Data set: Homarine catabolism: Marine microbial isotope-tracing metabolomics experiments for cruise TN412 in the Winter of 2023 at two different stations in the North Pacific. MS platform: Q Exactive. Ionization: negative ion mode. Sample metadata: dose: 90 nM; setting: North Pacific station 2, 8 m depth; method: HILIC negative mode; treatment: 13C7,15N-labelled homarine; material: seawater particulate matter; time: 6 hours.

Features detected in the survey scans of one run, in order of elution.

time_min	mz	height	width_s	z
21.53	117.019	8.1e4	6	-
21.53	211.073	4.5e4	11	-
21.53	132.039	4.5e4	15	-
21.54	61.017	4.6e5	6	-
21.54	211.912	4.6e4	4	-
21.56	185.046	4.3e4	8	-
21.57	114.019	1.4e5	14	-
21.57	88.003	6.2e4	69	-
21.57	246.100	4.9e4	19	-
21.57	212.132	4.6e4	42	-
21.59	121.028	1.1e5	48	-
21.59	61.027	6.6e4	28	-
21.59	240.089	5.4e4	7	-
21.62	157.011	5.3e4	21	-
21.62	71.013	4.3e4	21	-
21.64	207.953	4.5e4	56	-
21.64	111.936	4.3e4	9	-
21.64	167.045	4.1e4	8	-
21.65	174.940	6.2e4	25	-
21.68	214.933	5.3e4	12	-
21.68	283.637	4.2e4	60	-
21.70	61.001	2.2e5	21	-
21.71	230.068	5.7e4	25	-
21.71	163.050	4.8e4	11	-
21.71	64.005	4.4e4	7	-
21.73	61.036	8.4e4	56	-
21.74	146.046	4.7e4	6	-
21.76	213.074	1.5e5	7	-
21.76	131.043	5.0e4	27	-
21.76	119.048	4.8e4	19	-
21.76	93.020	4.6e4	7	-
21.76	139.014	4.2e4	12	-
21.78	94.029	1.7e5	37	-
21.78	244.084	4.9e4	12	-
21.78	132.039	4.7e4	7	-
21.79	78.918	5.6e4	31	-
21.79	174.940	5.1e4	12	-
21.79	190.081	5.0e4	6	-
21.81	95.979	4.2e4	14	-
21.82	261.913	4.2e4	11	-
